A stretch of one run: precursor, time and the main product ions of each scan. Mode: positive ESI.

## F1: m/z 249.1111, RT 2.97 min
(97.0372,9.9%)
(115.0813,11.6%)
(141.0863,9.2%)
(155.0814,8.6%)
(161.0519,15.0%)
(163.1119,9.2%)
(167.1120,8.6%)
(175.0767,9.6%)
(184.1223,8.8%)
(187.0774,19.7%)
(189.0779,13.3%)
(204.0830,8.7%)
(204.1209,12.7%)
(215.1250,12.4%)
(219.1071,18.2%)
(231.0846,13.3%)
(239.0836,9.6%)
(249.1113,100.0%)

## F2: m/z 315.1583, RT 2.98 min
(111.0840,22.5%)
(151.0380,29.4%)
(158.9773,21.5%)
(173.0773,38.6%)
(211.0705,86.1%)
(214.0642,35.8%)
(219.1125,21.5%)
(225.0880,37.4%)
(236.0832,55.7%)
(238.0898,34.8%)
(241.0867,31.0%)
(252.9921,21.5%)
(253.1250,31.0%)
(279.1392,100.0%)
(280.1447,44.0%)
(295.1648,21.2%)
(297.1450,23.1%)
(305.0850,21.2%)

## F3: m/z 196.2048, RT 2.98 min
(114.1291,16.3%)
(115.1282,13.9%)
(116.9677,13.9%)
(128.0137,19.2%)
(133.0910,18.0%)
(137.0403,15.1%)
(150.0116,14.5%)
(153.1270,16.0%)
(161.0847,14.2%)
(166.0754,18.0%)
(177.0541,9.5%)
(177.1361,10.4%)
(178.1244,13.9%)
(179.1021,6.5%)
(185.0567,16.3%)
(196.2033,100.0%)

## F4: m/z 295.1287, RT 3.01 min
(103.0672,29.5%)
(107.0730,31.8%)
(109.0610,35.5%)
(150.0553,31.3%)
(159.0725,35.0%)
(160.0618,31.8%)
(172.0144,31.8%)
(174.1222,31.8%)
(211.7888,36.4%)
(217.1128,30.4%)
(239.0884,37.3%)
(252.1989,37.8%)
(265.0980,29.0%)
(277.1111,86.2%)
(279.1461,33.2%)
(285.0883,36.9%)
(288.1508,29.0%)
(295.1330,100.0%)

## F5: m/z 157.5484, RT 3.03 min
(100.9938,19.3%)
(106.0389,29.1%)
(106.9926,51.2%)
(111.0408,17.9%)
(115.0366,27.0%)
(116.9757,57.2%)
(124.0527,19.3%)
(125.0043,100.0%)
(133.0490,26.3%)
(134.9840,19.3%)
(135.0510,24.2%)
(137.0334,20.0%)
(139.0701,19.7%)
(141.0179,17.9%)
(141.0888,33.7%)
(146.0406,23.5%)
(146.0596,33.7%)
(155.0456,17.5%)

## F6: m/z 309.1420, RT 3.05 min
(110.9732,38.5%)
(121.0369,43.6%)
(123.0982,48.1%)
(127.1091,47.4%)
(135.0835,41.7%)
(138.0407,37.8%)
(139.0426,42.9%)
(155.1015,39.1%)
(159.1205,40.4%)
(165.0934,39.7%)
(172.0696,46.8%)
(186.0617,37.8%)
(228.7415,39.7%)
(247.0425,50.0%)
(247.1175,38.5%)
(277.0738,46.1%)
(307.1448,54.5%)
(309.1461,100.0%)

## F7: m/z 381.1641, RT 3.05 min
(89.0584,60.7%)
(121.0409,65.4%)
(139.1055,61.7%)
(141.0937,61.7%)
(165.0985,60.7%)
(181.0443,54.2%)
(203.1313,60.7%)
(233.0944,73.8%)
(237.1147,60.7%)
(253.1001,59.8%)
(264.0930,61.7%)
(268.0684,55.2%)
(274.0116,58.9%)
(317.1409,63.6%)
(363.1603,72.0%)
(365.1891,63.6%)
(367.8074,58.9%)
(379.2039,100.0%)

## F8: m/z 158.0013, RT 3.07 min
(79.0500,13.4%)
(81.0759,14.7%)
(86.0674,11.0%)
(106.9930,100.0%)
(111.0401,13.6%)
(116.9775,17.4%)
(124.0548,19.8%)
(125.0048,37.4%)
(129.1092,6.4%)
(133.0532,36.4%)
(134.9840,14.2%)
(139.0794,5.1%)
(141.0887,8.3%)
(143.0862,13.6%)
(144.0843,17.7%)
(152.0221,18.2%)
(155.0434,4.3%)
(158.0018,87.5%)

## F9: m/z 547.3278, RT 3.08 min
(133.0837,82.1%)
(177.1143,87.7%)
(181.0467,49.7%)
(188.8320,34.1%)
(203.0262,35.2%)
(245.0559,33.5%)
(250.0948,39.7%)
(283.1417,36.9%)
(304.1252,40.8%)
(309.1867,33.5%)
(323.1478,37.4%)
(325.0876,33.0%)
(326.9145,44.1%)
(354.2250,34.1%)
(449.1228,39.7%)
(480.1677,35.7%)
(494.7032,43.6%)
(547.3354,100.0%)

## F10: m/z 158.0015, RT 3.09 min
(84.0926,15.9%)
(95.0869,27.8%)
(97.0606,15.9%)
(106.9958,56.7%)
(109.1004,15.9%)
(113.9601,17.9%)
(116.9767,51.2%)
(125.0019,26.6%)
(135.0462,20.2%)
(140.1010,19.0%)
(141.0910,16.7%)
(147.0244,12.3%)
(149.0537,25.4%)
(154.0655,19.8%)
(155.0392,22.2%)
(156.0061,22.2%)
(156.0458,11.1%)
(158.0005,100.0%)

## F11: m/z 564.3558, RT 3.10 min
(89.0620,43.7%)
(133.0833,40.7%)
(167.0656,85.6%)
(177.0461,40.7%)
(177.1175,54.5%)
(181.0484,62.9%)
(192.1213,40.1%)
(194.0937,40.7%)
(265.0850,49.1%)
(285.1343,44.3%)
(293.1292,75.4%)
(305.1365,38.9%)
(319.1186,40.1%)
(323.1332,74.9%)
(343.1337,40.1%)
(358.1829,38.3%)
(408.2029,39.5%)
(564.3496,100.0%)

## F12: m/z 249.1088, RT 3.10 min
(99.1061,40.9%)
(101.0610,48.8%)
(109.0589,51.2%)
(121.0597,54.3%)
(123.0825,40.9%)
(159.0767,47.2%)
(169.1119,45.7%)
(170.0672,44.1%)
(189.0860,43.3%)
(197.0823,41.7%)
(203.0657,44.9%)
(206.9136,50.4%)
(216.0745,51.2%)
(217.0949,46.5%)
(227.1053,42.5%)
(229.0808,42.5%)
(233.1272,42.5%)
(249.1079,100.0%)

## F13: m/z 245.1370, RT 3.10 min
(84.0834,19.7%)
(95.0841,27.2%)
(97.1155,24.0%)
(102.0940,38.7%)
(123.0825,22.6%)
(125.0976,41.2%)
(151.1066,43.4%)
(153.0211,27.2%)
(171.0993,20.4%)
(185.0728,21.1%)
(189.1129,47.3%)
(199.0883,24.0%)
(208.1134,21.9%)
(218.0631,20.8%)
(224.1165,20.8%)
(241.0929,25.8%)
(243.1855,19.4%)
(245.1352,100.0%)

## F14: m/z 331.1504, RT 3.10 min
(112.0540,36.6%)
(114.0917,70.0%)
(137.0534,38.0%)
(155.1101,51.7%)
(167.0682,33.3%)
(173.9623,31.4%)
(195.0910,33.3%)
(200.1584,33.8%)
(209.0638,30.1%)
(209.1138,31.4%)
(237.0254,31.0%)
(272.1037,31.4%)
(287.1266,62.0%)
(307.0370,31.0%)
(310.0784,38.0%)
(312.0944,32.4%)
(313.1443,45.5%)
(329.2165,100.0%)

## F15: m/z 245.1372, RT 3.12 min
(83.0858,36.2%)
(86.0969,39.2%)
(97.1019,32.7%)
(101.0611,32.7%)
(104.0748,32.2%)
(125.0928,59.8%)
(135.0787,35.2%)
(156.0658,30.7%)
(171.1007,30.2%)
(189.1159,75.4%)
(191.0896,30.7%)
(193.1175,33.2%)
(209.1272,30.2%)
(211.1309,32.7%)
(223.1298,30.7%)
(227.1565,33.7%)
(236.9859,38.2%)
(245.1362,100.0%)

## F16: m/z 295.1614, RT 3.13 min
(103.0875,26.5%)
(111.0443,27.3%)
(125.0621,30.5%)
(139.0462,52.0%)
(143.0958,27.3%)
(149.1024,26.0%)
(151.0311,35.0%)
(158.1138,26.9%)
(169.0578,38.1%)
(175.0943,26.5%)
(202.1125,26.9%)
(235.1137,35.0%)
(237.0944,30.9%)
(239.7943,26.5%)
(264.1451,29.2%)
(267.9932,26.9%)
(293.1397,43.9%)
(295.1575,100.0%)

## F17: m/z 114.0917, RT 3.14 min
(90.0743,10.9%)
(114.0903,100.0%)

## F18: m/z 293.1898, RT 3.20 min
(108.0772,14.2%)
(123.1161,22.5%)
(139.1100,13.9%)
(143.0910,14.2%)
(162.0449,16.6%)
(173.0643,15.6%)
(193.0816,16.1%)
(193.1364,35.9%)
(202.1082,40.6%)
(211.0780,14.2%)
(228.1733,19.3%)
(231.0470,13.5%)
(234.1788,13.5%)
(245.1586,17.1%)
(251.0948,14.4%)
(272.1078,14.2%)
(281.1180,17.8%)
(293.1889,100.0%)

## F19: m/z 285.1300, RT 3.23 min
(115.0750,4.9%)
(125.0600,5.1%)
(125.1000,5.2%)
(137.0987,11.0%)
(155.0717,5.0%)
(167.1096,5.0%)
(209.1188,5.3%)
(215.1058,4.7%)
(221.1094,4.8%)
(239.0900,4.7%)
(241.1354,5.0%)
(249.1810,4.8%)
(267.1541,9.3%)
(267.1902,4.8%)
(269.1457,6.1%)
(283.1218,8.5%)
(283.1520,7.6%)
(285.1310,100.0%)

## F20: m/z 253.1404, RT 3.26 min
(90.0536,12.9%)
(103.0775,10.3%)
(111.0779,12.9%)
(111.1156,16.2%)
(120.0842,11.1%)
(121.0639,12.1%)
(125.9218,12.7%)
(135.0881,11.9%)
(153.0559,10.7%)
(168.0695,14.0%)
(172.0565,13.5%)
(177.0650,12.9%)
(217.1223,12.1%)
(218.1135,11.3%)
(225.1120,11.5%)
(237.1085,13.1%)
(237.1461,11.5%)
(253.1411,100.0%)

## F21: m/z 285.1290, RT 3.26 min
(83.0859,43.1%)
(115.0729,47.7%)
(121.0654,54.2%)
(121.0993,41.8%)
(163.1096,43.8%)
(184.0389,57.5%)
(194.0802,44.4%)
(205.1222,38.6%)
(209.1217,87.6%)
(221.0622,39.2%)
(224.1318,39.9%)
(235.1261,44.4%)
(239.1458,41.2%)
(249.1215,39.9%)
(265.0912,44.4%)
(267.1708,47.7%)
(276.1050,51.0%)
(285.1260,100.0%)

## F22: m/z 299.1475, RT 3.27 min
(86.0564,45.4%)
(123.0783,46.1%)
(135.0793,100.0%)
(135.1177,46.1%)
(147.1236,53.2%)
(154.1152,48.2%)
(155.1039,47.5%)
(165.0731,66.7%)
(171.1373,62.4%)
(180.0506,53.9%)
(219.0334,51.8%)
(223.1300,46.8%)
(223.1627,46.1%)
(239.0915,66.0%)
(254.1742,45.4%)
(265.1515,48.9%)
(275.2667,46.8%)
(289.1106,57.5%)

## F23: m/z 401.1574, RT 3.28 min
(211.0932,63.2%)
(214.0806,66.7%)
(217.0834,100.0%)
(223.0585,50.7%)
(223.1416,48.6%)
(246.0776,53.5%)
(268.0257,47.9%)
(268.1624,52.1%)
(276.0651,74.3%)
(307.0855,91.7%)
(330.1090,93.8%)
(339.1211,50.7%)
(352.1154,63.9%)
(369.2022,49.3%)
(371.1444,79.9%)
(389.1069,63.9%)
(393.6635,52.8%)
(399.2035,72.9%)

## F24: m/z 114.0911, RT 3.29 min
(93.6137,8.8%)
(114.0908,100.0%)

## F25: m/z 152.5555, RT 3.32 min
(93.0816,33.3%)
(94.9802,29.4%)
(107.0883,100.0%)
(109.0671,29.4%)
(111.0818,16.7%)
(115.0022,33.3%)
(115.9079,3.3%)
(117.0665,34.4%)
(121.0268,33.9%)
(125.0597,64.5%)
(130.0208,32.2%)
(135.0485,23.9%)
(135.0832,36.7%)
(139.0019,22.2%)
(141.0437,32.2%)
(141.1192,16.7%)

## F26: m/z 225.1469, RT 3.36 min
(109.0630,48.6%)
(123.1111,35.5%)
(137.0944,49.3%)
(147.0967,44.9%)
(153.0678,51.4%)
(155.0318,43.5%)
(157.0680,49.3%)
(162.0118,47.8%)
(166.0880,44.2%)
(179.0673,45.7%)
(189.1160,56.5%)
(200.0627,38.4%)
(200.9832,39.9%)
(207.1317,100.0%)
(207.2139,37.7%)
(209.1586,69.6%)
(210.1103,49.3%)
(225.1505,86.2%)

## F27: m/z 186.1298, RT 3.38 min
(95.0850,27.6%)
(98.9855,26.4%)
(118.1596,36.2%)
(121.1035,26.4%)
(124.0216,37.4%)
(127.0935,59.8%)
(139.0794,33.3%)
(143.9960,32.8%)
(145.1026,28.1%)
(146.0999,31.0%)
(149.0927,31.0%)
(163.1128,100.0%)
(167.0709,41.4%)
(176.0583,27.0%)
(177.0833,43.7%)
(181.0066,29.3%)
(181.1299,32.8%)
(183.0772,37.4%)

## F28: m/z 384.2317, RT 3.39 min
(115.0801,54.4%)
(146.0980,58.8%)
(156.1130,64.9%)
(199.1053,56.1%)
(212.0870,56.1%)
(216.0805,56.1%)
(221.1269,59.6%)
(240.0806,57.9%)
(284.6892,56.1%)
(287.1228,57.9%)
(292.1670,62.3%)
(305.0897,59.6%)
(315.1010,64.0%)
(361.0859,58.8%)
(365.1732,93.8%)
(365.2015,61.4%)
(367.1754,56.1%)
(384.2273,100.0%)

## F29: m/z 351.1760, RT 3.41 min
(96.0860,33.8%)
(99.0787,29.9%)
(125.1000,30.4%)
(152.9820,27.5%)
(161.0974,28.9%)
(167.0659,29.9%)
(197.1217,27.9%)
(205.1221,31.4%)
(207.1456,33.3%)
(214.0400,37.3%)
(217.1105,28.4%)
(235.1352,49.0%)
(239.0884,52.9%)
(267.0789,34.3%)
(294.1687,33.8%)
(327.0801,27.5%)
(340.7926,32.9%)
(351.1812,100.0%)

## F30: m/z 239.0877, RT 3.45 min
(83.0840,8.3%)
(95.0521,8.4%)
(96.0860,7.9%)
(110.0745,8.6%)
(127.0754,6.4%)
(133.0992,17.4%)
(135.0788,6.5%)
(137.0939,7.9%)
(149.0126,8.2%)
(161.0822,6.1%)
(178.0316,6.3%)
(183.0719,9.7%)
(192.0830,7.6%)
(206.0826,9.1%)
(223.1566,6.1%)
(228.0863,7.2%)
(228.7382,7.8%)
(239.0900,100.0%)

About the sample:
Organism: Homo sapiens
Mass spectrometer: maXis
Run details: method: C18 reverse phase, ESI positive, maXis Impact HD; material: skin swab, ring finger; extract: ethanol-water (1:1); clinical group: healthy
Title: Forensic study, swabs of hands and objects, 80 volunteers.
